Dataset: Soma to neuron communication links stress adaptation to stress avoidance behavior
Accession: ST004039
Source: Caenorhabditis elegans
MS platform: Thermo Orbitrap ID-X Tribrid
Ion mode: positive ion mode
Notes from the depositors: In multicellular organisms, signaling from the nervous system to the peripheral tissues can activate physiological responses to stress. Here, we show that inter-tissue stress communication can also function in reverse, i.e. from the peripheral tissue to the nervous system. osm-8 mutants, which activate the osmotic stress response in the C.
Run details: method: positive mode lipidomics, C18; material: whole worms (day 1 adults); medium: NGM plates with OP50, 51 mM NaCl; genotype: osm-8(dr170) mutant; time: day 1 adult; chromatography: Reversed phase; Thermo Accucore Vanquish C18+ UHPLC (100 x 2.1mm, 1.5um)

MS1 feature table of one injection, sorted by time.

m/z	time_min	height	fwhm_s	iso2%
592.3329	4.83	1.0e5	29	-
359.2064	4.83	9.6e4	149	-
446.2381	4.83	9.2e4	132	-
323.1848	4.83	9.0e4	111	-
327.2165	4.83	8.7e4	120	-
798.5278	4.86	4.2e5	12	-
449.3374	4.86	4.2e5	11	-
348.2016	4.86	3.4e5	307	-
329.1569	4.86	3.1e5	17	-
708.9530	4.86	3.0e5	6	-
353.1570	4.86	2.6e5	12	-
397.1831	4.86	2.4e5	17	-
415.1938	4.86	2.3e5	8	-
425.2145	4.86	2.2e5	17	-
345.1519	4.86	2.1e5	11	-
369.1518	4.86	2.0e5	8	-
443.2250	4.86	1.9e5	46	-
403.1937	4.86	1.9e5	14	-
803.5424	4.86	1.9e5	14	-
369.1882	4.86	1.8e5	29	-
401.1781	4.86	1.8e5	11	-
499.2513	4.86	1.7e5	14	-
419.1888	4.86	1.7e5	6	-
804.5434	4.86	1.6e5	14	-
483.2560	4.86	1.6e5	18	-
814.5231	4.86	1.5e5	14	-
411.1988	4.86	1.5e5	12	-
422.2384	4.86	1.4e5	84	-
457.2044	4.86	1.4e5	11	-
297.2787	4.86	1.4e5	6	-
371.1676	4.86	1.3e5	11	-
343.1730	4.86	1.3e5	32	-
292.1754	4.86	1.3e5	106	-
383.2044	4.86	1.3e5	115	-
477.2799	4.86	1.2e5	27	-
758.4565	4.86	1.1e5	15	-
359.1677	4.86	1.1e5	6	-
529.2619	4.86	1.1e5	9	-
451.2647	4.86	1.0e5	11	-
548.3064	4.86	1.0e5	348	-
417.2594	4.86	1.0e5	30	-
435.2700	4.86	9.6e4	8	-
285.1309	4.86	9.5e4	35	-
414.2335	4.86	9.4e4	26	-
432.2226	4.86	9.3e4	23	-
399.2372	4.86	9.0e4	49	-
497.2356	4.86	8.9e4	20	-
557.2932	4.86	8.9e4	9	-
832.5697	4.88	7.6e5	14	16
1183.7127	4.88	5.1e5	8	57
592.3593	4.88	4.7e5	8	-
432.3318	4.88	4.1e5	61	-
385.1832	4.88	3.5e5	15	-
341.1569	4.88	3.1e5	15	-
339.1413	4.88	3.1e5	14	-
295.1151	4.88	3.0e5	14	-
357.1519	4.88	2.6e5	11	-
454.2645	4.88	2.5e5	55	-
399.1988	4.88	2.4e5	11	-
424.2540	4.88	2.4e5	67	-
323.1464	4.88	2.4e5	18	-
383.1675	4.88	2.4e5	17	-
381.1883	4.88	2.3e5	14	-
480.2801	4.88	2.3e5	153	-
810.5273	4.88	2.2e5	38	-
455.2250	4.88	2.2e5	12	-
297.1305	4.88	2.1e5	11	-
459.2199	4.88	2.1e5	20	-
413.1782	4.88	1.9e5	11	-
433.2543	4.88	1.8e5	14	-
394.2434	4.88	1.8e5	196	-
431.1886	4.88	1.8e5	8	-
309.1307	4.88	1.8e5	17	-
471.2199	4.88	1.8e5	8	-
367.1726	4.88	1.7e5	140	-
352.1965	4.88	1.7e5	272	-
439.2298	4.88	1.7e5	12	-
267.1199	4.88	1.6e5	15	-
387.1991	4.88	1.5e5	29	-
473.2356	4.88	1.5e5	11	-
442.2645	4.88	1.5e5	12	-
325.1620	4.88	1.5e5	30	-
310.2352	4.88	1.5e5	9	-
427.2300	4.88	1.4e5	18	-
325.1257	4.88	1.4e5	8	-
508.2750	4.88	1.3e5	61	-
281.0995	4.88	1.3e5	11	-
315.1802	4.88	1.3e5	140	-
427.1936	4.88	1.3e5	12	-
395.1674	4.88	1.3e5	14	-
279.1201	4.88	1.2e5	20	-
320.1703	4.88	1.2e5	129	-
515.2461	4.88	1.2e5	29	-
453.2095	4.88	1.2e5	9	-
423.1988	4.88	1.2e5	30	-
281.1358	4.88	1.1e5	8	-
489.2305	4.88	1.1e5	11	-
467.2604	4.88	1.1e5	14	-
395.2040	4.88	1.1e5	20	-
491.2956	4.88	1.1e5	8	-
528.3015	4.88	1.1e5	12	-
337.1621	4.88	1.1e5	14	-
409.2192	4.88	1.1e5	20	-
367.2102	4.88	1.1e5	152	-
513.2668	4.88	1.0e5	99	-
452.2852	4.88	9.9e4	108	-
450.2333	4.88	9.8e4	65	-
460.2538	4.88	9.6e4	74	-
403.2438	4.88	9.5e4	20	-
339.1787	4.88	9.4e4	14	-
439.1937	4.88	9.4e4	18	-
437.2143	4.88	9.3e4	21	-
845.5731	4.88	8.9e4	18	-
481.2405	4.88	8.9e4	14	-
379.1727	4.88	8.8e4	14	-
521.2905	4.91	6.9e5	8	69
769.5949	4.91	2.0e5	6	-
283.1150	4.91	1.9e5	35	-
260.1492	4.91	1.5e5	50	-
478.2645	4.91	1.5e5	306	-
396.2226	4.91	1.4e5	232	-
429.2398	4.91	1.4e5	50	-
274.2740	4.91	1.3e5	296	-
401.2156	4.91	1.2e5	29	-
419.2387	4.91	1.2e5	41	-
517.2620	4.91	1.1e5	18	-
566.3169	4.91	1.1e5	49	-
869.5728	4.91	1.0e5	55	-
830.5168	4.91	9.2e4	14	-
437.2579	4.91	8.8e4	26	-
279.3045	4.93	8.5e5	9	-
357.3362	4.93	8.0e5	8	-
297.3150	4.93	4.5e5	6	-
339.3256	4.93	3.9e5	6	-
413.3049	4.93	2.2e5	6	-
324.3260	4.93	1.3e5	6	-
273.1332	4.93	9.7e4	237	-
287.1490	4.93	9.5e4	76	-
355.3206	4.96	3.4e5	6	-
400.3784	4.96	3.3e5	8	-
395.3882	4.96	2.4e5	53	-
430.2433	4.96	1.6e5	161	-
261.1485	4.96	1.5e5	64	-
862.5587	4.96	1.4e5	23	-
295.2994	4.98	8.6e5	8	-
360.2320	4.98	8.1e5	6	-
766.5007	4.98	1.3e5	9	-
391.2522	4.98	1.3e5	230	-
1087.1735	4.98	1.2e5	15	-
725.1178	4.98	1.1e5	9	-
744.5172	4.98	9.2e4	29	-
887.5816	4.98	8.8e4	18	-
442.3888	4.98	8.7e4	29	-
284.2947	5.01	7.1e5	8	-
366.3729	5.01	4.8e5	6	-
817.5781	5.01	3.2e5	23	-
803.0054	5.01	1.5e5	6	-
412.4148	5.03	3.2e5	9	-
480.3447	5.03	2.9e5	6	-
844.5479	5.03	1.6e5	35	-
788.5435	5.06	3.3e5	26	-
770.5328	5.06	1.8e5	43	-
458.3263	5.06	1.8e5	8	-
790.5230	5.06	1.2e5	11	-
783.5365	5.06	8.9e4	8	-
529.3441	5.08	2.0e5	6	-
870.5847	5.08	1.5e5	32	-
269.1384	5.08	1.2e5	18	-
617.6571	5.08	1.2e5	15	-
768.5169	5.08	8.9e4	26	-
289.1645	5.11	1.1e5	202	-
486.3787	5.11	8.7e4	14	-
482.3603	5.13	3.4e5	6	-
362.2536	5.13	1.8e5	379	-
493.4081	5.13	1.0e5	43	-
824.5435	5.16	4.3e5	11	-
806.5334	5.16	3.2e5	9	-
798.5641	5.16	1.3e5	11	-
744.4320	5.18	7.5e5	9	15
716.4007	5.18	6.0e5	9	-
757.4269	5.18	2.5e5	8	-
823.2069	5.18	2.3e5	18	-
776.5437	5.18	2.1e5	20	-
400.2692	5.18	1.4e5	295	-
909.5661	5.18	1.3e5	15	-
416.3370	5.18	9.4e4	18	-
1149.7338	5.21	4.2e5	9	-
393.2906	5.21	3.5e5	61	-
575.6213	5.21	2.3e5	12	-
575.3704	5.21	1.9e5	24	-
1234.3070	5.21	1.5e5	20	-
617.9079	5.21	1.4e5	12	-
721.3566	5.21	1.1e5	6	-
355.2842	5.24	8.7e5	8	-
400.3420	5.24	4.1e5	8	-
766.8246	5.24	4.0e5	9	-
377.2661	5.24	3.5e5	8	-
512.3944	5.24	3.2e5	6	-
618.1588	5.24	2.1e5	12	-
576.3739	5.24	1.2e5	29	-
